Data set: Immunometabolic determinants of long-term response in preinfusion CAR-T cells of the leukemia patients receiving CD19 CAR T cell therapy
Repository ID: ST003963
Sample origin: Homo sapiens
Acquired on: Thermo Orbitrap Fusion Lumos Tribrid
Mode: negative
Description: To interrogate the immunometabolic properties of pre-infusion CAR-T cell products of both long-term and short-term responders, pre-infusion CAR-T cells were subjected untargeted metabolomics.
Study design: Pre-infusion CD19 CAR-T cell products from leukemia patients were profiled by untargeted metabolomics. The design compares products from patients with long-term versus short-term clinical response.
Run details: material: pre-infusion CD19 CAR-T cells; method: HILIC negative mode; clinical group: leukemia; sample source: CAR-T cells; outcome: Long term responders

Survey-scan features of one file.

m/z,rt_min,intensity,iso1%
258.9207,2.12,2.5e4,-
112.9991,2.13,2.9e5,-
116.9342,2.13,2.1e5,-
305.9868,2.13,3.2e4,-
129.0306,2.14,1.2e5,-
138.9377,2.14,2.8e4,-
202.0576,2.15,2.2e5,-
202.4736,2.15,1.1e5,-
254.9612,2.15,2.8e4,-
356.1715,2.15,2.7e4,-
261.1342,2.15,2.7e4,-
131.0350,2.16,6.0e4,-
116.9724,2.16,3.2e4,-
312.1720,2.16,2.7e4,-
153.0556,2.16,2.6e4,-
232.9790,2.17,7.1e4,-
208.9345,2.17,6.2e4,-
258.9579,2.17,3.1e4,-
174.9546,2.18,4.5e4,-
113.9942,2.19,1.1e5,-
202.4748,2.19,7.2e4,-
234.9215,2.19,5.4e4,-
257.9605,2.19,4.4e4,-
336.8986,2.19,3.1e4,-
149.9944,2.19,2.5e4,-
202.0994,2.20,1.1e5,-
135.9498,2.20,7.6e4,-
310.9020,2.20,5.2e4,-
134.8653,2.20,4.5e4,-
137.9446,2.20,3.5e4,-
200.1294,2.20,2.9e4,-
85.0066,2.21,3.7e4,-
201.1138,2.22,5.3e4,-
158.9426,2.23,3.2e4,-
123.9021,2.23,2.7e5,-
94.9806,2.23,2.4e5,-
132.8678,2.23,9.5e4,-
334.9384,2.23,3.0e4,-
215.0418,2.24,3.4e4,-
89.0244,2.25,2.8e5,-
180.0339,2.25,3.0e4,-
222.0767,2.26,2.9e4,-
85.0059,2.27,3.5e4,-
137.0948,2.27,3.0e4,-
222.1576,2.27,2.6e4,-
111.0312,2.28,2.6e4,-
144.0302,2.28,2.6e4,-
112.9894,2.29,1.5e5,-
158.9459,2.29,4.3e4,-
111.0235,2.29,3.2e4,-
113.9942,2.30,8.4e4,-
167.0358,2.30,2.5e4,-
202.0531,2.31,7.9e4,-
88.0149,2.31,4.1e4,-
268.9424,2.31,2.5e4,-
170.0458,2.32,2.5e4,-
113.9942,2.33,8.3e4,-
202.0563,2.36,1.1e5,-
202.4746,2.36,7.2e4,-
265.9467,2.36,7.2e4,-
265.1478,2.36,5.3e4,-
127.8974,2.36,4.3e4,-
145.0870,2.36,3.9e4,-
264.9502,2.37,2.8e4,-
475.9655,2.37,2.7e4,-
147.0299,2.39,2.9e4,-
112.9991,2.39,2.6e5,-
101.0244,2.39,2.0e5,-
135.9510,2.39,3.8e4,-
112.9896,2.41,1.1e5,-
243.1600,2.41,5.3e4,-
88.0149,2.41,3.5e4,-
241.0831,2.45,2.6e4,-
207.0508,2.45,2.5e4,-
116.9343,2.46,2.2e5,-
131.0349,2.46,5.3e4,-
169.0507,2.46,2.6e4,-
202.0564,2.47,1.1e5,-
118.0412,2.47,2.6e4,-
234.9761,2.47,2.6e4,-
202.0612,2.48,1.7e5,-
85.0060,2.50,3.3e4,-
136.1219,2.51,4.5e4,-
101.0244,2.52,2.6e5,-
168.0666,2.52,4.5e4,-
187.0611,2.52,4.4e4,-
202.0344,2.52,3.8e4,-
123.9021,2.53,1.9e5,-
202.0578,2.53,9.9e4,-
314.9280,2.53,2.8e4,-
334.9385,2.53,2.7e4,-
287.9791,2.54,1.1e5,-
208.0470,2.54,3.5e4,-
140.9862,2.54,3.2e4,-
133.0852,2.55,4.1e4,-
285.2070,2.55,2.7e4,-
177.0753,2.55,2.6e4,-
131.0349,2.56,5.3e4,-
88.0147,2.56,3.0e4,-
112.9893,2.57,1.7e5,-
288.0090,2.57,9.3e4,-
135.9499,2.57,6.3e4,-
85.0066,2.57,3.7e4,-
78.9208,2.57,3.1e4,-
163.1328,2.58,3.7e4,-
204.0856,2.58,3.1e4,-
202.4758,2.59,7.1e4,-
113.9942,2.60,8.9e4,-
158.9454,2.62,4.8e4,-
201.6816,2.63,4.4e4,-
112.9895,2.66,1.7e5,-
113.9941,2.66,8.4e4,-
194.9060,2.68,1.5e5,-
202.4755,2.68,6.8e4,-
268.9632,2.68,6.8e4,-
178.8151,2.68,6.4e4,-
119.9761,2.68,4.8e4,-
176.8174,2.68,4.1e4,-
180.8419,2.68,3.7e4,-
232.9792,2.68,3.4e4,-
236.9531,2.68,3.2e4,-
171.8475,2.68,3.1e4,-
149.9866,2.68,3.0e4,-
116.0254,2.69,1.7e5,-
169.8495,2.69,9.9e4,-
161.0105,2.69,8.2e4,-
353.0490,2.69,8.2e4,25
167.8515,2.69,6.4e4,-
178.8442,2.69,3.4e4,-
222.7646,2.69,2.9e4,-
149.9944,2.69,2.6e4,-
162.0197,2.69,2.5e4,-
112.9991,2.72,2.5e5,-
202.0454,2.72,6.8e4,-
202.0353,2.72,3.8e4,-
213.0148,2.72,3.0e4,-
87.0087,2.73,2.7e5,8
202.0581,2.75,2.1e5,-
201.6845,2.75,1.2e5,-
202.1024,2.75,9.2e4,-
202.8100,2.75,7.0e4,-
201.3516,2.75,6.7e4,-
74.0247,2.75,2.6e4,-
102.0278,2.75,2.5e4,-
112.9894,2.77,1.4e5,-
158.9454,2.79,3.9e4,-
116.9342,2.80,2.1e5,-
201.6868,2.80,4.0e4,-
112.9814,2.81,5.7e4,-
112.9900,2.82,1.4e5,-
747.5198,2.82,2.9e4,-
202.0612,2.84,2.3e5,-
341.9660,2.84,1.2e5,22
186.1135,2.84,1.1e5,-
85.9996,2.84,5.6e4,-
248.5813,2.84,2.6e4,-
229.1633,2.84,2.6e4,-
165.0192,2.85,1.6e5,10
113.9942,2.85,8.5e4,-
176.8175,2.85,4.5e4,-
134.8653,2.85,2.6e4,-
202.0572,2.87,1.4e5,-
288.0184,2.87,4.9e4,-
158.9461,2.87,4.1e4,-
112.9991,2.87,2.7e5,-
288.0237,2.87,2.6e4,-
94.9806,2.89,2.2e5,-
200.0029,2.92,6.6e4,-
227.1286,2.92,3.7e4,-
202.0613,2.94,1.4e5,-
80.9185,2.94,2.8e4,-
229.1442,2.95,4.3e4,-
93.0094,3.00,2.9e5,-
202.0612,3.00,1.3e5,-
102.0098,3.00,8.7e4,-
118.0412,3.00,2.7e4,-
113.9942,3.02,7.8e4,-
271.1186,3.02,3.4e4,-
143.0713,3.03,1.5e5,-
122.9757,3.04,2.5e5,-
85.0065,3.04,3.6e4,-
125.9000,3.05,7.0e4,-
201.6868,3.05,5.8e4,-
85.0059,3.05,3.8e4,-
202.0361,3.05,3.6e4,-
146.9084,3.07,4.3e4,-
235.9537,3.07,3.9e4,-
333.0027,3.08,5.3e4,-
135.9507,3.08,5.1e4,-
158.9458,3.08,4.0e4,-
176.8175,3.08,3.8e4,-
78.9208,3.08,3.3e4,-
215.0145,3.09,1.3e5,-
202.1056,3.10,7.4e4,-
203.9727,3.10,4.4e4,-
89.8136,3.10,3.2e4,-
112.9991,3.11,2.7e5,-
137.0356,3.11,9.3e4,-
217.0117,3.11,5.1e4,-
217.1079,3.11,3.0e4,-
202.0581,3.12,1.2e5,-
323.9610,3.13,4.8e4,-
197.0819,3.13,2.8e4,-
130.9574,3.13,2.5e4,-
134.8651,3.17,3.0e4,-
139.0640,3.17,2.8e4,-
88.0147,3.18,2.6e4,-
194.9060,3.19,1.2e5,-
135.9507,3.19,4.2e4,-
215.0512,3.19,4.0e4,-
138.9439,3.19,3.3e4,-
116.9343,3.20,2.1e5,-
202.0612,3.20,1.7e5,-
89.0244,3.22,2.7e5,-
202.4758,3.22,7.5e4,-
127.0512,3.22,2.5e4,-
144.0666,3.23,4.4e4,-
202.0457,3.24,5.2e4,-
112.9901,3.27,1.1e5,-
112.9910,3.27,8.8e4,-
150.0561,3.27,2.7e4,-
264.9400,3.27,5.1e4,-
93.0345,3.28,3.1e4,-
113.9942,3.29,8.8e4,-
202.1091,3.30,4.3e4,-
241.1443,3.30,3.3e4,-
215.1289,3.32,3.3e4,-
110.0360,3.32,3.0e4,-
202.0963,3.33,1.8e5,-
133.0506,3.33,5.3e4,-
125.8999,3.33,4.5e4,-
178.2932,3.33,4.2e4,-
89.8136,3.33,3.7e4,-
164.0354,3.33,2.6e4,-
144.0302,3.33,2.5e4,-
196.0253,3.34,6.0e4,-
202.0545,3.35,6.1e4,-
339.9273,3.35,3.9e4,-
195.1388,3.36,2.5e4,-
201.9864,3.37,2.5e4,-
186.0774,3.38,3.5e4,-
135.9503,3.38,2.9e4,-
243.1793,3.39,5.1e4,-
85.0066,3.39,3.4e4,-
312.1720,3.39,2.9e4,-
202.1118,3.40,4.9e4,-
138.9406,3.40,4.1e4,-
222.1577,3.40,3.5e4,-
326.1875,3.40,2.6e4,-
113.9942,3.41,6.1e4,-
116.0434,3.41,2.7e4,-
202.0931,3.42,2.9e5,-
122.0328,3.42,1.1e5,-
257.1393,3.42,3.3e4,-
184.0615,3.42,3.3e4,-
329.1609,3.42,2.5e4,-
201.6845,3.43,9.3e4,-
202.0493,3.43,6.8e4,-
171.0201,3.46,2.6e4,-
112.9991,3.47,2.8e5,-
112.9812,3.47,4.3e4,-
202.0896,3.48,2.8e5,-
202.0581,3.49,1.4e5,-
307.9468,3.50,4.0e4,-
352.2129,3.50,3.2e4,-
241.9960,3.50,3.1e4,-
154.0258,3.50,2.5e4,-
202.0612,3.51,2.0e5,-
116.9343,3.51,1.5e5,-
113.9942,3.51,5.3e4,-
202.0377,3.51,4.5e4,-
229.1632,3.51,2.5e4,-
258.9208,3.51,5.6e4,-
336.8985,3.51,5.5e4,-
302.9280,3.51,3.9e4,-
222.9908,3.51,3.4e4,-
243.1235,3.52,3.0e4,-
88.0146,3.52,2.6e4,-
165.0467,3.53,1.0e5,-
295.0851,3.53,3.5e4,-
199.9548,3.53,2.7e4,-
356.1713,3.53,2.5e4,-
113.9942,3.54,5.2e4,-
235.1212,3.55,4.8e4,-
88.0148,3.55,2.7e4,-
242.9605,3.55,2.6e4,-
202.1057,3.56,7.4e4,-
202.0453,3.56,6.5e4,-
202.1132,3.56,3.3e4,-
242.1761,3.58,2.8e5,-
131.0714,3.58,5.3e4,-
92.0587,3.59,2.0e5,-
198.9547,3.59,1.9e5,-
276.9315,3.59,8.2e4,-
300.9679,3.59,6.3e4,-
197.9582,3.59,4.6e4,-
291.1997,3.59,3.3e4,-
238.9125,3.59,3.2e4,-
125.0607,3.59,3.0e4,-
163.0400,3.59,4.1e4,-
246.0462,3.59,3.2e4,-
228.9729,3.59,3.0e4,-
301.9316,3.59,2.7e4,-
135.9502,3.61,2.8e4,-
137.9911,3.63,5.4e4,-
202.0612,3.64,1.7e5,-
241.0014,3.64,3.7e4,-
285.2070,3.65,2.9e4,-
163.9877,3.65,2.6e4,-
116.9343,3.67,1.1e5,-
202.0993,3.67,9.9e4,-
255.1965,3.67,3.9e4,-
164.9839,3.68,5.4e4,-
201.6871,3.68,5.3e4,-
161.9356,3.68,4.6e4,-
258.9753,3.68,2.8e4,-
257.1755,3.68,2.7e4,-
202.1152,3.69,2.9e4,-
241.1080,3.70,6.3e4,-
310.1408,3.70,4.0e4,-
187.1341,3.70,3.0e4,-
299.2590,3.70,2.9e4,-
135.9498,3.70,2.7e4,-
277.1840,3.71,4.0e4,-
202.1087,3.71,4.0e4,-
249.0209,3.71,2.9e4,-
137.0948,3.71,2.7e4,-
105.0172,3.72,1.0e5,-
97.0659,3.72,5.6e4,-
138.9875,3.73,1.9e5,-
265.0747,3.73,1.5e5,-
202.0450,3.73,4.5e4,-
268.1302,3.73,3.2e4,-
180.0300,3.73,3.1e4,-
171.0775,3.74,5.2e4,-
143.0713,3.75,1.6e5,-
268.9422,3.75,2.5e4,-
191.1077,3.76,5.5e4,-
104.0208,3.77,4.8e4,-
116.9344,3.78,9.2e4,-
165.0556,3.78,2.7e4,-
126.0560,3.79,3.6e4,-
275.9349,3.79,2.5e4,-
227.1649,3.80,3.2e4,-
266.0782,3.80,2.5e4,-
112.9991,3.81,2.8e5,-
202.0544,3.81,7.9e4,-
163.0593,3.81,3.6e4,-
85.0066,3.83,3.8e4,-
118.9182,3.83,3.6e4,-
213.1132,3.83,3.0e4,-
163.0244,3.83,3.0e4,-
202.0462,3.84,4.5e4,-
79.9573,3.84,3.2e4,-
351.1115,3.84,3.1e4,-
237.1087,3.84,2.6e4,-
761.5831,3.86,2.5e4,-
199.0982,3.87,5.2e4,-
144.0302,3.87,2.8e4,-
157.0506,3.90,9.8e4,-
229.9693,3.90,5.6e4,-
201.6863,3.90,5.4e4,-
197.0934,3.90,4.9e4,-
224.0929,3.90,3.7e4,-
273.1343,3.90,3.6e4,-
202.0277,3.90,2.9e4,-
94.9806,3.91,2.8e5,-
242.1033,3.91,6.3e4,-
178.2914,3.91,4.5e4,-
113.9941,3.91,4.3e4,-
251.1481,3.91,3.7e4,-
88.0150,3.91,3.6e4,-
202.1151,3.91,2.8e4,-
235.9735,3.92,2.5e4,-
227.0923,3.93,3.6e4,-
197.8528,3.93,2.9e4,-
475.9654,3.94,3.0e4,-
227.2013,3.94,2.7e4,-
121.0314,3.94,2.7e4,-
185.1183,3.95,7.6e4,-
202.1024,3.95,7.4e4,-
201.3519,3.95,5.8e4,-
202.8095,3.95,5.4e4,-
87.0087,3.95,2.8e5,-
175.9810,3.95,3.0e4,-
201.0773,3.96,5.1e4,-
317.1605,3.97,2.7e4,-
232.9752,3.98,8.5e4,-
249.9774,3.98,3.9e4,-
260.9967,3.98,3.8e4,-
208.9838,3.98,3.6e4,-
202.0540,3.99,1.0e5,-
148.0405,4.00,2.6e4,-
201.6856,4.01,8.6e4,-
202.1119,4.02,5.7e4,-
185.0457,4.02,5.2e4,-
202.0369,4.02,4.1e4,-
125.8999,4.02,2.7e4,-
292.9916,4.03,3.6e4,-
213.0768,4.03,3.4e4,-
